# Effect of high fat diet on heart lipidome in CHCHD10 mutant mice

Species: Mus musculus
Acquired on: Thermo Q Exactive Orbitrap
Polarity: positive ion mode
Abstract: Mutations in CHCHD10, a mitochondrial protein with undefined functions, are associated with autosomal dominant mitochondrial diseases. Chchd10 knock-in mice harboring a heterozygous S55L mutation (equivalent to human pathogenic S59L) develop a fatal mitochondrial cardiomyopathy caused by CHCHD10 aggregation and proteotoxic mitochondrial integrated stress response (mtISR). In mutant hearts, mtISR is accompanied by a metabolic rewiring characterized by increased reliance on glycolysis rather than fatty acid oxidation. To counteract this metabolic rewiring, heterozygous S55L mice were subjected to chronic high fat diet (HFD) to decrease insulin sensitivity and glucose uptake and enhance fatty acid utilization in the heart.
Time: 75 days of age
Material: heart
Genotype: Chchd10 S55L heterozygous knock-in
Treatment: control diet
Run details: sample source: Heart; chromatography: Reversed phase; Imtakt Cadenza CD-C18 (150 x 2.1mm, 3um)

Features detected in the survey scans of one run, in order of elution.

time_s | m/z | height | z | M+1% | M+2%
1211 | 728.6018 | 4.4e5 | - | - | -
1212 | 532.4111 | 9.9e5 | - | - | -
1212 | 388.3416 | 8.1e5 | 1 | 36 | -
1212 | 819.6435 | 6.4e5 | - | - | -
1212 | 579.4382 | 5.8e5 | 1 | 43 | -
1212 | 792.5890 | 4.9e5 | - | - | -
1212 | 886.6276 | 4.0e5 | - | - | -
1212 | 732.5514 | 2.9e5 | - | - | -
1212 | 424.4141 | 2.3e5 | - | - | -
1214 | 655.4693 | 2.0e6 | 1 | 48 | 19
1214 | 863.6330 | 1.5e6 | - | - | -
1214 | 558.5091 | 1.3e6 | - | - | -
1214 | 872.7166 | 7.2e5 | 1 | 64 | -
1214 | 1130.7523 | 4.4e5 | 1 | 83 | -
1214 | 878.6018 | 4.3e5 | - | - | -
1214 | 708.5093 | 3.5e5 | - | - | -
1214 | 958.7170 | 3.2e5 | - | - | -
1214 | 807.5726 | 2.6e5 | - | - | -
1214 | 836.5454 | 2.4e5 | - | - | -
1214 | 737.5443 | 2.3e5 | - | - | -
1215 | 805.6780 | 3.0e6 | 1 | 43 | 12
1215 | 617.5136 | 2.2e6 | 1 | 56 | 12
1215 | 563.4643 | 1.4e6 | 1 | 32 | -
1215 | 840.5837 | 1.2e6 | - | - | -
1215 | 523.4719 | 9.6e5 | 1 | 40 | -
1215 | 783.6330 | 9.3e5 | 1 | 33 | -
1215 | 1108.7707 | 5.5e5 | 1 | 83 | -
1215 | 835.6657 | 5.0e5 | - | - | -
1215 | 888.6445 | 4.5e5 | - | - | -
1215 | 685.4354 | 3.2e5 | - | - | -
1216 | 681.4842 | 2.3e6 | 1 | 47 | 16
1216 | 643.5288 | 2.2e6 | 1 | 38 | 10
1216 | 738.6232 | 1.8e6 | 1 | 43 | 13
1216 | 691.5259 | 5.0e5 | 1 | 63 | -
1216 | 567.4977 | 4.8e5 | - | - | -
1216 | 576.5713 | 4.2e5 | - | - | -
1216 | 1000.7651 | 3.7e5 | - | - | -
1216 | 594.5818 | 2.6e5 | - | - | -
1216 | 1006.8107 | 2.1e5 | - | - | -
1216 | 666.4627 | 2.0e5 | - | - | -
1216 | 341.3048 | 1.8e5 | - | - | -
1217 | 549.4872 | 3.2e6 | 1 | 40 | 10
1217 | 605.4538 | 1.4e6 | 1 | 43 | 22
1217 | 285.2419 | 9.6e5 | - | - | -
1217 | 625.5189 | 5.1e5 | - | - | -
1217 | 361.2732 | 4.4e5 | - | - | -
1217 | 791.6578 | 2.0e5 | - | - | -
1217 | 511.4718 | 2.0e5 | - | - | -
1217 | 287.2364 | 1.9e5 | - | - | -
1218 | 825.6847 | 2.3e6 | 1 | 51 | 22
1218 | 794.6413 | 1.6e6 | - | - | -
1218 | 808.6660 | 8.6e5 | 1 | 70 | -
1218 | 563.5510 | 3.7e5 | 1 | 24 | -
1218 | 627.5339 | 3.5e5 | - | - | -
1218 | 591.5688 | 2.9e5 | - | - | -
1218 | 669.5456 | 1.9e5 | - | - | -
1219 | 686.5715 | 2.3e6 | 1 | 54 | 19
1219 | 697.3650 | 2.2e6 | 1 | 31 | -
1219 | 1171.7534 | 1.5e6 | 1 | 61 | 24
1219 | 311.2576 | 1.4e6 | 1 | 25 | -
1219 | 830.6047 | 1.1e6 | 1 | 72 | 23
1219 | 816.5505 | 8.6e5 | - | - | -
1219 | 922.2891 | 6.8e5 | 1 | 77 | 76
1219 | 631.5665 | 5.4e5 | 1 | 48 | -
1219 | 847.6675 | 4.6e5 | - | - | -
1219 | 860.6836 | 4.1e5 | - | - | -
1219 | 832.5791 | 3.0e5 | - | - | -
1219 | 880.6113 | 2.9e5 | - | - | -
1219 | 696.5762 | 2.6e5 | - | - | -
1219 | 582.5452 | 2.5e5 | - | - | -
1219 | 568.5014 | 2.4e5 | - | - | -
1219 | 1187.7463 | 2.3e5 | - | - | -
1221 | 756.5892 | 3.4e6 | 1 | 53 | 11
1221 | 663.9489 | 2.7e5 | - | - | -
1221 | 853.5908 | 2.3e5 | - | - | -
1221 | 537.1657 | 1.9e5 | - | - | -
1222 | 782.6488 | 1.2e6 | 1 | 40 | 17
1222 | 854.6604 | 8.3e5 | 1 | 53 | -
1222 | 810.5371 | 3.8e5 | 1 | 43 | 29
1222 | 764.6409 | 2.8e5 | - | - | -
1222 | 564.4293 | 2.1e5 | - | - | -
1222 | 419.3148 | 2.0e5 | - | - | -
1222 | 980.6997 | 2.0e5 | - | - | -
1223 | 850.6673 | 1.9e6 | 1 | 65 | 15
1223 | 916.6781 | 8.7e5 | 1 | 69 | -
1223 | 817.5520 | 4.4e5 | - | - | -
1223 | 383.3304 | 2.3e5 | - | - | -
1224 | 826.5709 | 2.7e6 | 1 | 57 | -
1224 | 536.1648 | 4.2e5 | - | - | -
1224 | 848.5533 | 4.0e5 | - | - | -
1224 | 526.4312 | 2.8e5 | - | - | -
1225 | 770.6031 | 1.8e6 | 1 | 45 | -
1225 | 824.5546 | 9.7e5 | 1 | 49 | -
1225 | 818.5424 | 4.4e5 | 1 | 52 | -
1225 | 833.6514 | 3.6e5 | 1 | 41 | -
1225 | 742.5737 | 3.5e5 | 1 | 55 | -
1225 | 491.4284 | 3.0e5 | - | - | -
1226 | 895.5737 | 4.7e5 | - | - | -
1226 | 612.5922 | 3.8e5 | - | - | -
1226 | 906.6263 | 3.2e5 | 1 | 57 | -
1226 | 914.7238 | 3.2e5 | 1 | 64 | -
1226 | 876.6833 | 3.0e5 | 1 | 50 | -
1226 | 496.5086 | 2.2e5 | - | - | -
1228 | 890.6627 | 1.8e6 | 1 | 49 | -
1228 | 796.6193 | 8.1e5 | 1 | 49 | -
1228 | 684.5774 | 5.5e5 | - | - | -
1228 | 672.5557 | 4.0e5 | - | - | -
1228 | 846.6324 | 2.5e5 | 1 | 70 | -
1228 | 677.5111 | 2.1e5 | - | - | -
1228 | 799.5445 | 2.0e5 | - | - | -
1228 | 849.5576 | 1.8e5 | - | - | -
1229 | 1154.0752 | 3.1e6 | 1 | 81 | 30
1229 | 604.5064 | 3.1e6 | 1 | 38 | 12
1229 | 667.6701 | 1.4e6 | 1 | 58 | -
1229 | 624.6031 | 9.0e5 | 1 | 42 | 28
1229 | 1132.0938 | 7.0e5 | 1 | 82 | 41
1229 | 639.6366 | 4.2e5 | 1 | 47 | -
1229 | 264.2680 | 3.2e5 | - | - | -
1229 | 737.0578 | 3.2e5 | - | - | -
1229 | 1197.0132 | 2.2e5 | - | - | -
1230 | 593.5140 | 2.8e6 | 1 | 36 | 9
1230 | 653.6545 | 1.5e6 | 1 | 44 | -
1230 | 550.6281 | 1.3e6 | 1 | 51 | -
1230 | 652.5869 | 9.2e5 | 1 | 50 | -
1230 | 530.5294 | 8.7e5 | 1 | 47 | -
1230 | 715.5889 | 3.6e5 | - | - | -
1230 | 767.5391 | 3.0e5 | - | - | -
1230 | 666.6005 | 2.7e5 | - | - | -
1230 | 752.6355 | 2.3e5 | - | - | -
1231 | 683.4842 | 4.7e5 | 1 | 55 | -
1231 | 263.2367 | 3.9e5 | - | - | -
1231 | 661.9507 | 2.5e5 | - | - | -
1231 | 896.5786 | 2.1e5 | - | - | -
1232 | 844.5804 | 1.2e6 | 1 | 49 | -
1232 | 700.4725 | 6.9e5 | 1 | 44 | -
1232 | 652.6710 | 3.7e5 | - | - | -
1232 | 591.5417 | 2.6e5 | - | - | -
1232 | 660.9514 | 2.1e5 | - | - | -
1232 | 866.5641 | 1.9e5 | - | - | -
1233 | 972.7339 | 2.5e6 | 1 | 62 | 26
1233 | 994.7150 | 2.1e6 | 1 | 53 | 21
1233 | 618.5814 | 1.9e6 | 1 | 45 | 14
1233 | 600.5710 | 1.9e6 | 1 | 40 | 14
1233 | 664.5886 | 1.6e6 | 1 | 48 | -
1233 | 678.6023 | 8.2e5 | 1 | 60 | 23
1233 | 726.4894 | 5.1e5 | 1 | 53 | -
1233 | 709.4982 | 3.2e5 | - | - | -
1233 | 685.5796 | 2.6e5 | - | - | -
1233 | 853.4779 | 2.3e5 | - | - | -
1233 | 598.5759 | 2.1e5 | - | - | -
1233 | 570.4570 | 2.1e5 | - | - | -
1235 | 1180.0909 | 2.1e6 | 1 | 75 | 26
1235 | 826.6634 | 1.0e6 | 1 | 60 | -
1235 | 745.6281 | 7.1e5 | - | - | -
1235 | 656.5398 | 2.8e5 | - | - | -
1235 | 954.7230 | 2.7e5 | 1 | 85 | -
1235 | 692.6181 | 2.6e5 | - | - | -
1235 | 717.5417 | 2.4e5 | - | - | -
1235 | 646.5241 | 2.4e5 | - | - | -
1236 | 679.6707 | 1.5e6 | 1 | 50 | -
1236 | 820.5825 | 1.2e6 | 1 | 47 | -
1236 | 712.5856 | 7.6e5 | 1 | 45 | -
1236 | 1158.1080 | 5.1e5 | 1 | 71 | -
1236 | 740.5914 | 2.6e5 | 1 | 67 | -
1236 | 1121.9953 | 2.3e5 | - | - | -
1236 | 804.5494 | 2.3e5 | - | - | -
1236 | 676.9990 | 2.2e5 | - | - | -
1237 | 630.5215 | 3.9e6 | 1 | 40 | 15
1237 | 806.6044 | 3.5e6 | 1 | 52 | -
1237 | 624.2356 | 3.1e6 | 1 | 61 | 45
1237 | 636.6014 | 2.0e6 | 1 | 47 | 11
1237 | 693.6857 | 1.7e6 | 1 | 44 | -
1237 | 782.5667 | 1.4e6 | 1 | 58 | -
1237 | 1184.1247 | 1.0e6 | 1 | 90 | 32
1237 | 650.6188 | 9.6e5 | 1 | 53 | -
1237 | 691.5259 | 7.9e5 | 1 | 47 | -
1237 | 556.5448 | 7.5e5 | 1 | 51 | -
1237 | 665.6542 | 4.6e5 | - | - | -
1237 | 818.5678 | 2.6e5 | - | - | -
1237 | 729.6052 | 2.0e5 | - | - | -
1238 | 968.6993 | 2.6e6 | 1 | 59 | 23
1238 | 665.5110 | 1.8e6 | 1 | 50 | -
1238 | 744.6250 | 1.3e6 | - | - | -
1238 | 714.5865 | 8.4e5 | - | - | -
1238 | 707.4982 | 4.3e5 | - | - | -
1238 | 1014.7805 | 3.4e5 | - | - | -
1238 | 846.5934 | 2.6e5 | - | - | -
1239 | 946.7175 | 3.5e6 | 1 | 60 | 25
1239 | 666.5777 | 9.9e5 | 1 | 46 | -
1239 | 828.6897 | 9.8e5 | 1 | 56 | -
1239 | 747.6081 | 6.8e5 | - | - | -
1239 | 923.6074 | 5.5e5 | 1 | 61 | -
1239 | 742.6171 | 5.2e5 | 1 | 41 | -
1239 | 918.6923 | 2.9e5 | - | - | -
1239 | 290.2685 | 2.7e5 | - | - | -
1239 | 438.3787 | 2.2e5 | - | - | -
1241 | 892.6777 | 3.2e6 | 1 | 61 | 21
1241 | 800.6520 | 2.7e6 | 1 | 61 | -
1241 | 686.5711 | 2.4e6 | 1 | 45 | 17
1241 | 644.5965 | 2.1e6 | 1 | 64 | 16
1241 | 626.5866 | 1.7e6 | 1 | 45 | -
1241 | 726.5411 | 7.9e5 | 1 | 56 | -
1241 | 774.6582 | 6.4e5 | - | - | -
1241 | 1022.7489 | 4.6e5 | 1 | 72 | -
1241 | 912.6042 | 4.2e5 | - | - | -
1241 | 796.6693 | 3.9e5 | - | - | -
1241 | 856.6057 | 3.5e5 | - | - | -
1241 | 831.6945 | 3.5e5 | - | - | -
1242 | 752.5564 | 2.9e6 | 1 | 60 | -
1242 | 828.5877 | 1.1e6 | 1 | 72 | -
1242 | 1028.7954 | 1.0e6 | 1 | 59 | -
1242 | 903.6526 | 9.4e5 | 1 | 57 | -
1242 | 816.7275 | 8.8e5 | - | - | -
1242 | 482.4047 | 3.1e5 | - | - | -
1242 | 860.6835 | 3.0e5 | - | - | -
1243 | 836.1682 | 1.1e6 | - | - | -
1243 | 920.6411 | 1.1e6 | 1 | 53 | -
1243 | 338.3413 | 4.5e5 | - | - | -
1243 | 744.2060 | 3.5e5 | - | - | -
1244 | 854.6041 | 1.8e6 | 1 | 72 | -
1244 | 426.3181 | 3.6e5 | - | - | -
1244 | 468.3887 | 3.0e5 | - | - | -
1244 | 971.7550 | 2.9e5 | - | - | -
1245 | 775.6691 | 1.3e6 | 1 | 64 | -
1245 | 819.6938 | 1.1e6 | 1 | 51 | -
1245 | 1173.7701 | 4.1e5 | - | - | -
1245 | 824.1361 | 3.6e5 | - | - | -
1246 | 642.5449 | 3.2e6 | - | - | -
1246 | 1165.7628 | 1.2e6 | 1 | 54 | -
1246 | 874.6976 | 7.0e5 | 1 | 70 | -
1246 | 625.5176 | 6.3e5 | - | - | -
1246 | 897.6339 | 4.6e5 | - | - | -
1246 | 874.6337 | 4.3e5 | - | - | -
1247 | 1191.7795 | 3.8e6 | 1 | 79 | 30
1247 | 770.6498 | 9.1e5 | 1 | 38 | -
1247 | 1187.7492 | 4.3e5 | - | - | -
1247 | 851.6733 | 2.4e5 | - | - | -
1249 | 588.5573 | 3.8e6 | 1 | 36 | -
1249 | 385.2731 | 2.4e6 | 1 | 35 | -
1249 | 1198.0881 | 2.2e6 | 1 | 37 | -
1249 | 839.6961 | 2.1e6 | 1 | 47 | -
1249 | 846.6213 | 1.6e6 | 1 | 63 | 60
1249 | 668.5606 | 1.4e6 | 1 | 54 | -
1249 | 1182.7924 | 1.0e6 | 1 | 53 | -
1249 | 802.6770 | 8.7e5 | 1 | 53 | -
1249 | 345.3266 | 7.9e5 | - | - | -
1249 | 647.5012 | 6.6e5 | - | - | -
1249 | 872.6346 | 5.5e5 | - | - | -
1249 | 871.6192 | 3.5e5 | - | - | -
1250 | 569.5400 | 1.9e6 | - | - | -
1250 | 609.5330 | 1.8e6 | - | - | -
1250 | 643.5490 | 1.8e6 | 1 | 25 | -
1250 | 706.5734 | 9.9e5 | 1 | 36 | -
1250 | 996.7332 | 7.0e5 | 1 | 50 | -
1250 | 648.5544 | 6.9e5 | - | - | -
1250 | 755.5771 | 6.5e5 | - | - | -
1250 | 712.6098 | 5.5e5 | - | - | -
1250 | 633.6163 | 5.2e5 | - | - | -
1250 | 625.5066 | 5.0e5 | - | - | -
1250 | 806.6411 | 3.7e5 | 2 | 103 | -
1250 | 869.6102 | 3.6e5 | - | - | -
1250 | 648.6317 | 2.9e5 | - | - | -
1250 | 752.5929 | 2.8e5 | - | - | -
1251 | 810.1507 | 9.6e5 | - | - | -
1251 | 877.6389 | 8.1e5 | 1 | 53 | -
1251 | 603.5330 | 6.2e5 | - | - | -
1251 | 598.5406 | 5.7e5 | - | - | -
1251 | 886.5861 | 4.6e5 | - | - | -
1251 | 673.5143 | 3.5e5 | - | - | -
1251 | 1188.7513 | 3.3e5 | - | - | -
1252 | 647.6299 | 3.8e5 | - | - | -
1253 | 822.6545 | 9.7e5 | 2 | 61 | -
1253 | 732.6253 | 6.8e5 | - | - | -
1253 | 890.6584 | 5.6e5 | 1 | 69 | -
1253 | 827.6700 | 3.2e5 | - | - | -
1253 | 821.6485 | 2.4e5 | - | - | -
1253 | 797.6679 | 2.3e5 | - | - | -
1253 | 648.5042 | 2.3e5 | - | - | -
1253 | 912.6035 | 2.1e5 | - | - | -
1254 | 756.5889 | 3.3e6 | 1 | 49 | -
1254 | 894.6271 | 1.7e6 | 1 | 53 | 38
1254 | 778.5717 | 1.0e6 | - | - | -
1254 | 762.6369 | 8.4e5 | 1 | 60 | -
1254 | 808.6184 | 8.0e5 | - | - | -
1254 | 783.5720 | 3.1e5 | - | - | -
1254 | 1121.9955 | 2.8e5 | - | - | -
1254 | 867.6069 | 2.5e5 | - | - | -
1254 | 830.6023 | 2.1e5 | - | - | -
1254 | 618.5137 | 2.0e5 | - | - | -
1254 | 797.6222 | 2.0e5 | - | - | -
1256 | 864.6450 | 1.3e6 | 1 | 70 | -
1256 | 603.4960 | 3.1e5 | 1 | 32 | -
1256 | 588.5324 | 2.5e5 | - | - | -
1257 | 568.5660 | 1.8e6 | 1 | 44 | -
1257 | 590.5473 | 5.1e5 | 1 | 37 | -
1257 | 921.6449 | 4.3e5 | - | - | -
1257 | 880.6149 | 2.8e5 | - | - | -
1257 | 904.6775 | 2.8e5 | - | - | -
1257 | 853.6853 | 2.4e5 | - | - | -
1258 | 996.3100 | 3.8e5 | 1 | 87 | 71
1258 | 1174.7746 | 3.0e5 | - | - | -
1258 | 631.4694 | 2.5e5 | 1 | 54 | -
1258 | 777.5609 | 2.0e5 | - | - | -
1259 | 712.5829 | 6.4e5 | - | - | -
1259 | 771.6360 | 5.9e5 | 1 | 48 | -
1259 | 635.5399 | 3.5e5 | - | - | -
1259 | 599.5026 | 2.9e5 | - | - | -
1259 | 717.5406 | 2.8e5 | 1 | 68 | 76
1259 | 604.5362 | 2.6e5 | - | - | -
1259 | 661.5585 | 1.9e5 | - | - | -
1260 | 653.5499 | 2.7e6 | 1 | 43 | 9
1260 | 670.5764 | 2.2e6 | 1 | 52 | 14
1260 | 675.5318 | 1.8e6 | 1 | 52 | 13
1260 | 665.4900 | 1.7e6 | 1 | 47 | 16
1260 | 609.5231 | 1.4e6 | - | - | -
1260 | 341.3046 | 1.3e6 | 1 | 20 | -
1260 | 669.5442 | 1.2e6 | 1 | 50 | -
1260 | 713.5852 | 6.6e5 | - | - | -
1260 | 1050.7722 | 6.3e5 | 1 | 61 | -
1260 | 311.2365 | 4.3e5 | 1 | 32 | -
1260 | 616.4987 | 4.0e5 | - | - | -
1260 | 738.6236 | 2.5e5 | - | - | -
1260 | 1028.7985 | 2.5e5 | - | - | -
1260 | 1190.0980 | 2.2e5 | - | - | -
1260 | 736.5426 | 2.1e5 | - | - | -
1260 | 793.6155 | 2.0e5 | - | - | -
1262 | 800.6164 | 1.4e6 | - | - | -
1262 | 909.7072 | 7.6e5 | 1 | 70 | 30
1262 | 850.6328 | 7.3e5 | - | - | -
1262 | 828.6480 | 5.7e5 | - | - | -
1262 | 785.2321 | 2.4e5 | - | - | -
1262 | 624.5997 | 2.3e5 | - | - | -
1262 | 790.5335 | 2.3e5 | - | - | -
1262 | 491.4287 | 2.1e5 | - | - | -
1262 | 389.3046 | 2.0e5 | - | - | -
1262 | 918.6947 | 1.9e5 | - | - | -
1262 | 373.3215 | 1.9e5 | - | - | -
1263 | 602.5476 | 3.6e6 | 1 | 34 | 6
1263 | 667.5264 | 3.4e6 | 1 | 46 | -
1263 | 683.5006 | 1.2e6 | 1 | 43 | 12
1263 | 758.6035 | 1.1e6 | 1 | 43 | -
1263 | 822.5973 | 4.4e5 | 1 | 47 | -
1263 | 828.5887 | 4.2e5 | 1 | 51 | -
1263 | 619.5276 | 4.2e5 | - | - | -
1263 | 931.6884 | 3.5e5 | 1 | 92 | -
1263 | 878.6984 | 2.9e5 | 1 | 63 | -
1263 | 796.6185 | 2.1e5 | - | - | -
1264 | 624.5558 | 1.8e6 | 1 | 46 | 10
1264 | 770.5664 | 1.7e6 | 1 | 52 | -
1264 | 806.6047 | 1.5e6 | 1 | 52 | -
1264 | 632.5976 | 9.9e5 | - | - | -
1264 | 1042.8122 | 9.4e5 | 1 | 58 | 32
1264 | 818.5635 | 8.0e5 | 1 | 55 | 29
1264 | 614.5860 | 7.8e5 | - | - | -
1264 | 709.5167 | 6.7e5 | 1 | 42 | -
1264 | 650.5710 | 6.3e5 | 1 | 38 | -
1264 | 654.5792 | 6.1e5 | 1 | 52 | -
1264 | 756.6338 | 5.5e5 | 1 | 45 | 42
1264 | 655.5270 | 4.2e5 | - | - | -
1264 | 782.6489 | 3.9e5 | 1 | 62 | -
1264 | 645.4856 | 3.6e5 | - | - | -
1264 | 1047.7671 | 3.1e5 | - | - | -
1264 | 664.6232 | 2.1e5 | - | - | -
1265 | 629.5118 | 1.1e6 | 1 | 41 | -
1265 | 612.5914 | 6.6e5 | 1 | 41 | -
1265 | 894.6922 | 4.3e5 | 1 | 64 | -
1265 | 651.5528 | 3.7e5 | 1 | 55 | -
1265 | 634.5748 | 3.6e5 | - | - | -
1265 | 812.5565 | 3.1e5 | - | - | -
1265 | 685.4353 | 2.8e5 | - | - | -
1265 | 745.6225 | 2.5e5 | - | - | -
1265 | 903.5408 | 2.3e5 | - | - | -
1265 | 633.5803 | 2.3e5 | - | - | -
1265 | 893.6816 | 2.2e5 | - | - | -
1265 | 1145.1253 | 2.2e5 | - | - | -
1265 | 281.2948 | 2.1e5 | - | - | -
1266 | 796.5822 | 3.4e6 | 1 | 48 | -
1266 | 623.6193 | 1.8e6 | - | - | -
1266 | 982.7153 | 1.3e6 | 1 | 52 | 25
1266 | 960.7335 | 1.2e6 | 1 | 58 | 17
1266 | 282.2789 | 7.1e5 | - | - | -
1266 | 310.3102 | 6.1e5 | - | - | -
1266 | 677.5677 | 2.9e5 | - | - | -
1266 | 769.4222 | 2.7e5 | - | - | -
1266 | 309.3259 | 2.2e5 | - | - | -
1268 | 1130.1255 | 3.4e6 | 1 | 79 | 33
1268 | 609.6040 | 2.6e6 | 1 | 24 | -
1268 | 624.6417 | 2.6e6 | 1 | 45 | 11
1268 | 1056.8279 | 2.2e6 | 1 | 65 | 27
1268 | 603.5224 | 1.9e6 | 1 | 38 | 10
1268 | 610.6253 | 1.9e6 | 1 | 48 | 12
1268 | 1152.1075 | 1.5e6 | 1 | 80 | 35
1268 | 824.6155 | 1.3e6 | - | - | -
1268 | 838.6813 | 1.1e6 | 1 | 32 | -
1268 | 1158.7852 | 5.0e5 | 1 | 82 | -
1268 | 720.6718 | 4.0e5 | 1 | 60 | -
1268 | 876.6827 | 2.6e5 | - | - | -
1268 | 1112.8913 | 2.3e5 | 1 | 78 | -
1268 | 694.7168 | 2.0e5 | - | - | -
1268 | 1194.1262 | 2.0e5 | - | - | -
